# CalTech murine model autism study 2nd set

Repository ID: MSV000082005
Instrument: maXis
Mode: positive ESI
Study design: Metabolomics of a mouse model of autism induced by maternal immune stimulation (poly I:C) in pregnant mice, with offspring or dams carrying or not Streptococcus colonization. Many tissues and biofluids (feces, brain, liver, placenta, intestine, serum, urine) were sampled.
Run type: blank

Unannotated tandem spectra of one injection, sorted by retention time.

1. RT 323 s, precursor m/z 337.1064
131.0016:10 135.0017:11 158.9284:11 233.0566:12 245.9577:12 263.0076:24 278.9584:11 279.0169:13 281.0309:11 288.0297:11 292.9077:14 302.9607:12 331.2162:21 337.1084:100

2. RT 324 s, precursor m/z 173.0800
102.9671:9 106.9858:12 126.9897:9 131.9282:10 132.0014:8 148.9786:8 149.9415:10 150.0141:100 152.0732:7 153.9581:8 165.0118:8 170.9873:9 171.0995:8 173.0806:44

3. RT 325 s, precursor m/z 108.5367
86.0048:16 87.0032:100 96.0104:19 105.0311:15

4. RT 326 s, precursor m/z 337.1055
97.0651:10 221.0397:15 231.9535:10 244.0827:20 263.8886:15 268.0005:14 270.9650:12 272.9253:12 290.1246:11 295.0588:11 299.9414:11 312.9037:11 319.9282:10 337.1049:100

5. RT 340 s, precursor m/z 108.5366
86.0064:9 87.0046:17 93.5173:5 96.0088:38 97.5160:13 98.5132:100 98.6038:7 98.6475:8

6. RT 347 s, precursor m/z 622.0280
243.9415:3 248.9838:2 254.9303:3 265.9437:3 287.9564:3 289.9426:3 331.9597:3 350.9456:2 352.9547:2 475.9939:4 477.9929:6 494.0029:2 540.0135:5 622.0300:100

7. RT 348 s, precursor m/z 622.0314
245.9388:3 247.9324:2 274.9399:2 349.9633:3 380.8349:2 393.9691:2 461.2227:2 464.0214:2 478.9837:3 494.9901:3 540.0109:6 586.9914:2 596.4858:2 622.0295:100

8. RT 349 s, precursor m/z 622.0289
206.9707:2 245.9365:2 274.9337:3 292.0897:2 415.9776:2 429.4404:2 465.8647:2 477.9854:2 512.0069:2 522.9477:2 540.0109:5 548.9879:2 599.5513:2 622.0255:100

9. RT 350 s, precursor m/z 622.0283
153.0040:3 246.9148:3 269.9401:4 274.9358:3 288.9343:4 290.9303:5 352.9406:3 415.9667:3 475.9969:5 476.9967:4 477.9839:3 540.0078:5 558.0197:3 622.0286:100

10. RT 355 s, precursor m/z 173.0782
78.9924:7 132.0022:17 149.9361:25 150.0135:28 151.9418:13 155.0351:13 156.0685:5 167.9492:12 168.0294:14 173.0796:100

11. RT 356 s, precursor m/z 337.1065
127.0175:73 194.9535:60 211.9961:71 221.9581:58 222.2694:100 223.0778:75 233.1528:81 234.9397:63 248.9799:60 262.9289:73 294.1158:58 328.9160:73 331.2088:77 332.9763:85

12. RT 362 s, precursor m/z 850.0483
198.1205:6 470.2074:6 575.9849:9 654.4914:8 655.9728:10 675.9642:9 709.4874:6 788.4783:6 789.3461:6 807.9285:12 808.0034:100 808.8530:7 808.9996:15 850.0447:48

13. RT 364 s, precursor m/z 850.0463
151.0128:6 471.9573:6 523.9553:13 563.9609:8 624.8338:6 666.4048:6 675.9856:12 708.8278:7 710.9069:9 751.6738:8 807.8509:8 808.0055:100 809.0085:9 850.0519:32

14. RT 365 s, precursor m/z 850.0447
114.0630:8 372.3264:8 413.9780:6 517.0031:7 563.9763:9 627.9852:7 655.9797:8 675.9681:12 693.9814:9 762.2250:6 807.9979:100 808.0687:11 809.0003:11 850.0447:43

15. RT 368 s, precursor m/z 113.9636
90.9457:24 110.9786:47 113.9608:100

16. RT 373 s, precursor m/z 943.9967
311.1581:15 403.2020:13 434.4405:13 566.8456:15 601.0829:16 645.3298:13 648.9535:14 662.3922:15 670.3091:18 685.7277:18 770.3785:15 820.7267:13 823.7343:13 943.9876:100

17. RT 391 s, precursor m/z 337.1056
117.9934:13 173.0573:9 184.9871:9 225.1456:8 236.8748:11 265.1757:7 276.8774:7 293.0199:9 301.0747:8 306.9297:12 312.8929:10 313.2074:8 318.9972:7 337.1100:100

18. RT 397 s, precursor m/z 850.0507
129.1046:11 220.1179:7 298.9441:7 594.7665:8 616.1104:8 655.9791:7 675.9902:9 703.7350:8 714.8821:7 724.0421:9 725.4714:7 807.9995:100 809.0071:15 850.0571:33

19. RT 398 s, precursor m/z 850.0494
129.1015:7 246.9136:7 318.9875:7 330.9721:7 357.9778:8 368.9812:7 442.8430:7 543.9543:9 748.3968:7 805.2635:7 807.9982:100 809.0075:23 846.0837:8 850.0517:53

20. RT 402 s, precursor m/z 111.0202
79.0187:26 87.0034:100 88.0040:49 88.0214:87 96.0109:95 97.0078:72 97.0286:24 98.0067:27 99.0172:38 100.0309:31 106.0153:45 108.0208:26 111.0198:20

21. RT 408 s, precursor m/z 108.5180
77.9881:10 87.0036:20 96.0101:13 97.5170:9 98.5123:100 100.5127:14 104.5323:19

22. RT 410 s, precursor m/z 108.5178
86.0258:47 87.0072:66 94.0114:77 96.0128:100 104.0346:94

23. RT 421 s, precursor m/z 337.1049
109.0977:6 121.0669:7 129.0714:6 139.0340:6 166.1659:6 207.9436:7 208.9700:8 298.9099:8 306.0016:9 321.0666:8 321.1582:8 331.2101:13 335.2941:9 337.1052:100

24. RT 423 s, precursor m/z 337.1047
133.0784:10 143.9674:11 151.0966:8 156.9593:8 250.9944:10 257.2046:11 258.9882:9 259.0136:8 293.9560:11 304.9790:10 324.1272:8 335.2127:11 335.2853:13 337.1066:100

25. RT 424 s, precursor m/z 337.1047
130.9964:9 148.8931:9 191.0272:8 200.9679:10 244.9073:10 263.2123:10 280.0063:10 281.9286:8 284.8873:8 288.8775:8 303.9745:9 308.0355:9 319.2422:9 337.1061:100

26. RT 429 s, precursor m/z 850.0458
258.1428:5 356.1806:6 369.9525:5 431.9501:5 543.9488:5 675.9591:11 675.9976:6 711.6894:5 775.2258:5 808.0010:100 809.0187:13 809.9990:10 827.6721:5 850.0444:31

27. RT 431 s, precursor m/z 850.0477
243.9428:6 245.9470:6 543.9748:6 563.9752:10 585.0440:6 675.9879:6 676.9889:9 807.9246:7 807.9974:100 808.9919:27 809.0735:7 809.9996:9 848.5176:6 850.0468:45

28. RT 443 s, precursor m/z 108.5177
88.0223:57 90.9335:39 95.0124:57 96.0101:100

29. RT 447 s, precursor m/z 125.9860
84.9584:100 85.9638:13 102.9718:22 114.0191:13 115.9632:11 116.9562:14 116.9747:19 124.0341:25 124.0576:11

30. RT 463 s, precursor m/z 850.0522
249.8932:8 282.2763:9 463.5013:8 540.7056:7 559.4200:7 665.9702:7 675.9297:9 678.8496:7 693.6351:7 707.5820:7 808.0051:100 808.8550:7 809.0157:26 850.0460:27

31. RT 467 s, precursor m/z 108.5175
87.0031:9 87.1524:4 95.5115:11 96.0085:15 97.5134:9 98.5123:100 98.6117:4 98.7045:10 98.7467:7 99.6092:8 106.5219:11 108.5199:25

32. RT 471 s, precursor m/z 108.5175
87.0061:21 87.5331:9 96.0080:15 97.5158:12 98.5117:100 106.5222:12 108.5155:11

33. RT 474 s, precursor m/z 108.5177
87.0026:28 95.0111:77 96.0066:69 98.0131:95 99.0100:100 104.0150:69

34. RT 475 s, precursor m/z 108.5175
81.0357:10 86.0271:24 87.0052:100 95.0123:14 95.1160:16 99.0120:29

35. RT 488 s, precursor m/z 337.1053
111.1173:13 112.0293:11 137.0625:16 159.0492:12 166.9958:11 241.0964:11 277.9132:14 286.9366:27 291.9548:12 292.9270:18 317.1953:13 331.2067:11 335.2131:18 337.1052:100

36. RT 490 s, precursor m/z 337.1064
125.0237:15 130.9379:13 165.0834:13 190.0704:11 223.0090:11 266.0912:11 276.9404:11 279.1879:11 291.9603:14 294.9555:11 307.9721:19 311.9609:20 335.0930:15 337.1054:100

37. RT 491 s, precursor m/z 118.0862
87.0885:4 118.0863:100

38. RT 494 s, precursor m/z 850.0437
117.0964:6 184.0708:8 246.9193:6 543.9654:8 544.9512:7 732.3193:6 742.0974:6 747.9321:6 807.4155:7 807.8914:14 807.9967:100 809.0043:17 809.2217:5 850.0468:34

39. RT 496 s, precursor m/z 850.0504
170.9878:7 225.9091:6 395.9904:5 526.4359:6 532.1967:7 555.0981:6 693.9912:7 760.2839:8 764.4884:7 772.5658:6 800.6304:6 808.0049:100 809.0029:21 850.0540:28

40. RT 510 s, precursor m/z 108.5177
85.0061:44 87.0021:44 95.0116:41 96.0094:41 97.0097:46 98.0120:100 106.0148:44 106.9934:57 107.0103:43

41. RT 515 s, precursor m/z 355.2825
99.1150:8 117.0706:9 131.0923:9 161.0247:8 165.0652:8 199.0107:13 207.9812:7 278.9827:8 284.9067:8 299.2052:7 303.0856:8 330.0955:9 336.3330:8 355.2828:100

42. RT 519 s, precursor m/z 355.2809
131.9688:9 135.1140:10 237.8988:9 262.8769:12 291.9303:11 300.9753:9 311.1851:9 320.9196:11 322.9702:10 331.2962:9 332.3192:8 343.2549:8 353.1163:14 355.2821:100

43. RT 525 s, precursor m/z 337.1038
227.9922:13 235.8859:7 254.8674:5 265.8794:7 278.9637:10 282.7802:7 288.9020:7 306.9624:7 310.8381:10 310.9227:9 327.2669:7 335.1795:9 335.3011:9 337.1051:100

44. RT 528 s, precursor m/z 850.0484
184.0712:6 210.9214:6 316.2586:7 385.2734:10 392.7869:8 431.9425:7 563.9702:6 635.9771:6 655.9722:12 795.8358:6 807.9943:100 808.9786:10 810.0307:8 850.0421:42

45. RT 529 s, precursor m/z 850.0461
184.0742:8 221.9457:5 264.2765:6 420.6581:5 451.9536:6 454.9569:6 655.9807:6 675.9742:23 694.3369:6 788.0711:7 807.0733:8 808.0035:100 846.9664:5 850.0469:22

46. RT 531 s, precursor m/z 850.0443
382.7939:6 408.8460:6 473.2720:8 479.3476:8 494.8401:7 548.7081:6 561.4625:7 775.3929:6 807.7401:8 807.8029:8 807.9961:100 809.0071:25 847.4930:6 850.0396:35

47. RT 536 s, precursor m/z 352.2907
124.9980:10 131.0877:10 184.0742:93 185.0727:11 238.8828:8 239.2435:10 253.2885:8 264.2668:100 289.9072:8 293.9314:9 318.9464:12 343.2871:29 343.7922:14 344.2854:12

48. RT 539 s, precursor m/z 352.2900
86.0979:4 95.0160:6 125.0016:16 184.0720:100 186.9445:5 235.1060:5 236.9233:5 253.0013:6 253.1329:5 262.2563:6 264.2702:52 343.2800:11 343.7883:12 344.2839:8

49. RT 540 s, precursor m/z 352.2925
130.9203:7 131.9696:7 184.0739:100 239.2341:8 242.8147:7 264.2662:43 265.2690:30 276.9361:7 293.1939:7 311.3884:7 315.7568:7 331.2970:9 343.2847:36 343.7842:22

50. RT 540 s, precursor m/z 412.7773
184.0767:17 239.1473:16 311.1834:16 319.1954:27 337.2071:100 339.2331:16 355.2277:15 362.2296:15 371.2671:50 371.7727:35 372.2784:18 380.2724:44 380.7758:20 412.7728:44

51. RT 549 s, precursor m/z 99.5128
82.9979:18 87.0046:33 88.0062:16 88.0928:16 89.0005:9 92.9155:18 96.0124:47 97.0093:100 97.0295:23 98.0081:19

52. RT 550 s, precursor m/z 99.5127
87.0070:71 88.0041:80 96.0114:48 97.0065:100 98.0047:19

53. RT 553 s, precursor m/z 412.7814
86.0969:19 163.0156:17 198.9675:22 216.9737:19 319.1961:29 331.2088:23 337.2011:100 341.2281:16 362.2752:19 365.2240:19 371.2608:94 380.2774:47 381.2795:26 412.7766:36

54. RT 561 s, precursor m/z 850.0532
210.9211:7 253.1444:8 431.0796:8 465.9820:8 543.9590:8 675.9825:25 728.9915:7 745.4941:10 790.6400:12 808.0005:100 808.9907:30 846.5722:10 847.5648:7 850.0475:33

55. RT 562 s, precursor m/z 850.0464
149.0966:9 184.0777:15 248.9188:14 442.7586:9 462.0064:10 500.9207:9 565.0056:10 673.2063:9 675.9958:10 741.9897:10 808.0018:100 809.0040:33 830.3480:9 850.0490:43

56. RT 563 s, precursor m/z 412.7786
180.9629:19 184.0742:33 198.9834:19 234.9894:25 337.2041:74 338.2091:21 362.2608:42 363.2112:32 371.2661:100 371.7635:36 372.0196:29 380.7788:76 389.2650:21 404.0069:18

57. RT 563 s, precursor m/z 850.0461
104.1098:6 147.1205:5 184.0753:24 245.9386:11 328.1359:5 377.0462:6 563.9621:7 613.4891:6 629.5492:6 675.9773:7 807.8367:7 808.0053:100 809.0128:20 850.0538:26

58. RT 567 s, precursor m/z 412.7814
252.1485:16 279.1422:19 337.2087:78 341.2446:26 357.2251:22 359.2424:21 365.2228:20 366.3963:16 371.2659:100 371.7703:50 380.2725:22 380.7730:20 389.2760:16 412.7822:43

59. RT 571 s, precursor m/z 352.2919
86.0968:15 183.8216:12 184.0739:97 205.1576:13 240.8580:15 256.2693:33 264.2286:16 264.2703:100 265.2799:18 303.1992:13 331.3058:35 343.2845:13 343.3298:15 343.7941:26

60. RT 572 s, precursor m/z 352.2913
89.0411:13 109.1034:10 117.0778:16 125.0001:18 143.9618:9 176.9583:10 184.0717:100 194.1893:17 194.9236:10 264.2686:62 295.9044:9 306.9398:12 329.9108:13 343.2787:13

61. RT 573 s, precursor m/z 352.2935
176.9157:8 177.1301:7 184.0721:100 204.8867:7 212.9293:8 256.2635:14 264.2261:7 264.2677:40 265.2784:16 269.0347:12 301.7619:9 331.3058:9 335.1883:6 343.2892:21

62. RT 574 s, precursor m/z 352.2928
83.0831:6 117.0739:8 125.0008:6 131.0943:6 183.2008:6 184.0747:100 264.2682:66 265.2815:6 296.1496:6 298.0280:9 312.8570:6 332.3111:9 343.2896:12 343.7869:20

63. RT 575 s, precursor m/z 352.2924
86.0943:7 131.0908:7 137.1303:7 143.0092:6 172.9775:7 184.0745:100 264.1867:10 264.2693:75 266.2729:7 313.2842:7 331.2949:8 331.8381:6 343.2830:13 343.7925:14

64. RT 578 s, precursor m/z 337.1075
96.0838:82 114.1179:67 129.0485:73 131.0016:100 183.0737:70 184.0757:76 247.9109:88 254.8569:79 257.0667:67 269.2042:76 272.9184:85 276.9214:73 333.8712:85 335.2135:91

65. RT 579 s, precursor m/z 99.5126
74.9374:97 87.0045:97 90.9304:77 97.0110:49 98.0082:100

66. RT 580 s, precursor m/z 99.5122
88.0044:49 89.0066:34 97.0102:100 97.0849:14

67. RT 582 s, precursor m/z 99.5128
80.9907:15 87.0035:28 97.0085:20 97.7082:11 99.5110:100

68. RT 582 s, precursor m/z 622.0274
226.0052:4 238.9664:4 254.9314:4 329.9536:6 411.9832:3 413.9795:7 468.2637:4 475.9909:4 477.9888:6 540.0059:12 557.9982:4 619.3630:5 619.4170:6 622.0266:100

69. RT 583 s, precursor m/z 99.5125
87.0032:45 96.0094:64 97.0083:100 98.0060:17

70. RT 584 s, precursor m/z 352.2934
93.0379:9 97.1025:9 125.0019:25 184.0718:84 247.2492:14 256.2692:11 264.2690:100 265.2718:25 298.8861:8 322.9131:9 323.0049:11 331.3045:21 343.2864:42 343.7884:28

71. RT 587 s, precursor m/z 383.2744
120.1038:7 135.0039:9 185.0149:14 228.8920:7 264.2439:6 275.8339:8 276.0988:11 331.2084:11 347.2882:8 356.3914:7 358.8474:12 360.8765:9 361.1985:7 383.2755:100

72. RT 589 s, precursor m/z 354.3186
77.0068:9 107.0515:15 125.0016:15 184.0733:100 185.0749:18 221.2273:10 256.2609:18 264.2051:9 264.2677:76 265.2762:20 295.2793:9 313.2786:10 331.3025:24 344.2946:12

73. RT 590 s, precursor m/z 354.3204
77.0078:11 117.0714:8 124.9962:11 137.0595:9 174.1844:12 184.0728:100 239.2344:7 264.2707:83 265.2731:20 330.8060:9 331.2991:24 343.2846:32 343.7892:14 354.3174:23

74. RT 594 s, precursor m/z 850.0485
77.0385:7 133.0999:8 147.0752:8 284.1555:7 357.9748:7 385.2695:9 437.3584:8 605.5469:8 675.9612:7 743.5581:7 807.9965:100 808.9940:17 846.5782:7 850.0458:57

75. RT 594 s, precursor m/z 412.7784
93.0706:15 138.1372:14 319.1970:19 337.2035:100 338.2045:28 339.2077:15 355.2264:19 357.2391:26 371.2676:14 371.7722:22 380.2592:20 380.2917:16 384.2612:16 412.7769:80

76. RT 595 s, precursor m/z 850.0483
183.9492:11 226.1757:11 385.2757:23 461.6708:10 563.8478:12 584.4703:11 655.9690:11 761.0685:11 773.5173:11 807.6435:11 808.0026:100 809.0106:35 831.4999:12 850.0422:64

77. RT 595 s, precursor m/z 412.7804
157.0997:11 184.0782:13 208.9789:12 276.0057:12 337.2032:100 338.2058:24 339.2223:17 345.2034:12 357.2252:15 362.2579:17 371.2662:11 371.7691:23 411.2790:11 412.7747:28

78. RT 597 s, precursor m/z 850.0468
245.9395:5 248.9396:7 385.2724:11 411.9419:6 430.4700:5 461.7586:6 561.9600:5 611.2866:5 675.9787:11 766.0499:8 808.0009:100 808.8912:5 809.0107:8 850.0488:52

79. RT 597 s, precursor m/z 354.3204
82.0661:9 125.0008:11 131.0850:9 184.0719:100 184.8723:11 215.0238:9 256.2783:12 264.2701:36 265.2750:11 310.3117:10 331.3001:28 343.7738:12 346.0490:9 354.3242:21

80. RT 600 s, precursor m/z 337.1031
103.0888:10 167.9034:10 180.0776:10 223.0516:10 253.8979:12 263.8830:14 289.8490:10 293.1724:10 293.9249:9 310.8496:12 313.2067:22 331.2142:10 335.2011:9 337.1024:100

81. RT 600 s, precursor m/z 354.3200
96.0703:8 116.9830:7 184.0724:100 184.9496:7 185.0811:7 264.2702:71 265.2414:8 265.2706:12 331.3045:40 331.7528:7 332.3070:10 343.2899:10 343.7892:10 354.3171:22

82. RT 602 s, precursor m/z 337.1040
111.9672:10 126.0263:13 157.0280:13 163.0081:14 176.8926:10 203.0962:12 213.0283:11 242.8687:9 245.8338:9 258.9422:10 260.8853:12 277.0135:11 331.2136:17 337.1048:100

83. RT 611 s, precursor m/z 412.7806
184.9339:14 187.9635:14 250.1163:15 319.1930:14 323.2321:15 337.2018:100 338.2090:17 339.2237:37 363.2208:17 365.3985:17 371.2788:28 371.7673:23 380.2685:15 412.7807:26

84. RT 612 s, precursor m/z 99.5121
78.9985:87 79.9963:49 88.0040:100 90.9427:43 96.0095:62 97.0101:42

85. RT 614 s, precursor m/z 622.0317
117.0897:11 212.9160:4 215.1919:4 233.1607:3 290.9250:4 329.9590:4 393.9728:9 411.2730:4 477.9895:4 540.0015:4 558.0111:5 619.3588:5 619.3992:4 622.0313:100

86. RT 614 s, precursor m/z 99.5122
74.9384:14 79.0054:28 96.0116:31 97.0083:100

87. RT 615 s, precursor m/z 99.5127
88.0064:36 92.9482:15 97.0091:93 97.5112:12 99.5128:100

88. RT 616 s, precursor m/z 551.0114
87.0409:32 252.0952:43 258.1565:36 287.8199:32 319.6693:40 385.4693:30 464.3581:31 494.6594:32 505.0341:30 527.9939:57 528.4870:46 532.2690:48 537.0043:100 537.9988:51

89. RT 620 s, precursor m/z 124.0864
101.9461:12 124.0865:100

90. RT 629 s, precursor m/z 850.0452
157.0313:12 184.0723:28 185.0870:9 319.9240:15 523.9209:13 543.9432:11 661.5346:12 675.9668:13 807.9982:100 808.9935:17 838.5239:10 846.5967:10 847.5851:16 850.0524:54

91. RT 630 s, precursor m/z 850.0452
144.0672:6 184.0716:13 348.9740:9 359.9422:6 396.7713:6 462.0127:6 518.6118:7 563.9540:9 693.9860:6 730.9148:6 807.8653:11 807.9966:100 809.0060:9 850.0465:55
